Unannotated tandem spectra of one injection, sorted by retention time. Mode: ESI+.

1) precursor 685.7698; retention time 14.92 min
large (> 25 %): 227.084 300.209 330.022 349.178 379.241 441.022 484.178 515.555 516.304 601.352 639.553 648.514 667.427 668.022 668.991. medium (5–25 %): 270.988 282.799 429.023 489.174 507.110 546.365 575.207 601.524 650.396 655.366 668.467.

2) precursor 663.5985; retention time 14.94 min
large (> 25 %): 551.113 607.278 608.265. medium (5–25 %): 285.334 335.928 350.959 364.932 365.897 367.085 480.959 495.068 495.984 520.398 534.991 543.021 552.114 581.187 583.232 599.521 607.700 608.060 618.741 619.419. small (≤ 5 %): 297.084 550.613 553.057 606.241 621.396 647.178.

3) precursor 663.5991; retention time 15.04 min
large (> 25 %): 495.021 496.172 523.055 550.163 551.115 552.118 607.242 607.434 608.411 627.522. medium (5–25 %): 227.022 247.083 251.897 307.022 353.996 405.959 411.240 450.239 505.240 507.147 522.114 543.303 551.596 552.312 564.179 574.459 576.147 582.220 606.834 608.022 609.178. small (≤ 5 %): 425.021 500.989 537.177 645.052.

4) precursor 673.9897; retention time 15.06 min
large (> 25 %): 317.007 334.934 335.107 655.523 656.501. medium (5–25 %): 333.835 349.839 369.084 382.053 390.935 391.122 427.084 471.147 487.459 519.115 563.210 601.334 654.306 657.542. small (≤ 5 %): 262.928 333.053 340.115 560.365 617.491.

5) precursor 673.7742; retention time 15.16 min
large (> 25 %): 317.061 335.034 593.290. medium (5–25 %): 317.948 335.990 363.053 391.066 391.959 393.049 395.085 408.990 427.022 462.022 511.211 516.116 565.241 595.397 636.397 637.388 654.272 655.369 656.446 657.334. small (≤ 5 %): 379.990 424.022 447.053 459.022 504.304 524.146 644.522.

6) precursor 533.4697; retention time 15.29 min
large (> 25 %): 195.172 280.116 311.025 402.991 476.428 480.209 514.303 515.102 516.147 531.202. medium (5–25 %): 269.986 278.054 320.971 369.147 413.895. small (≤ 5 %): 370.073.

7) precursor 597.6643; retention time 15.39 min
large (> 25 %): 317.035. medium (5–25 %): 312.115 318.148 326.867 342.929 378.147 383.054 395.209 531.178 563.115 579.428. small (≤ 5 %): 312.342 340.101 398.116 452.803.

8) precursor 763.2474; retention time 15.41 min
large (> 25 %): 210.043 549.272 681.276 682.336. medium (5–25 %): 265.084 327.991 364.927 395.114 413.070 529.151 530.281 531.303 545.271 548.396 555.248 607.335 680.209 681.475 681.963 683.210 683.463 691.401 701.522 705.058. small (≤ 5 %): 227.957 643.430 681.811 743.397.

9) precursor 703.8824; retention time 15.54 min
large (> 25 %): 231.741 311.053 311.244 346.928 350.110 352.084 368.022 386.022 408.085 420.022 459.116 503.022 531.085 569.116 577.216 579.178 603.189 623.241 635.706 640.335 643.366 645.334 645.558 661.491. medium (5–25 %): 322.088 405.048 406.017 478.146 560.142 561.333 659.271. small (≤ 5 %): 363.979 620.550.

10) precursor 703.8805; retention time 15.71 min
large (> 25 %): 262.952 418.947 569.255 570.211. medium (5–25 %): 263.932 349.924 363.943 383.147 421.003 525.170 549.022 564.459 577.176 603.303 621.217 622.209 669.897 685.410 702.278. small (≤ 5 %): 242.959 374.897 553.303 570.396.

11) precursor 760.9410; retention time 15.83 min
large (> 25 %): 681.351 682.347. medium (5–25 %): 257.960 439.803 561.171 574.334 663.272 663.467 664.148 680.827 683.398 683.619 743.305. small (≤ 5 %): 562.303 592.897.

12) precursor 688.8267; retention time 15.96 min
large (> 25 %): 333.022 411.116 430.959 447.116 571.366 607.241 608.390 642.272 663.459. medium (5–25 %): 349.935 350.053 463.084 472.302 503.176 538.114 547.460 551.208 590.114 609.397.

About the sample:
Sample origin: Fungi
Instrument: amaZon X
Preparation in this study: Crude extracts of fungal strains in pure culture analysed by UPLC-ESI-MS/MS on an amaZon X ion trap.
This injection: method: UPLC-ESI-MS/MS, amaZon X; setting: root endosphere isolate; material: crude extract of pure fungal culture
Project: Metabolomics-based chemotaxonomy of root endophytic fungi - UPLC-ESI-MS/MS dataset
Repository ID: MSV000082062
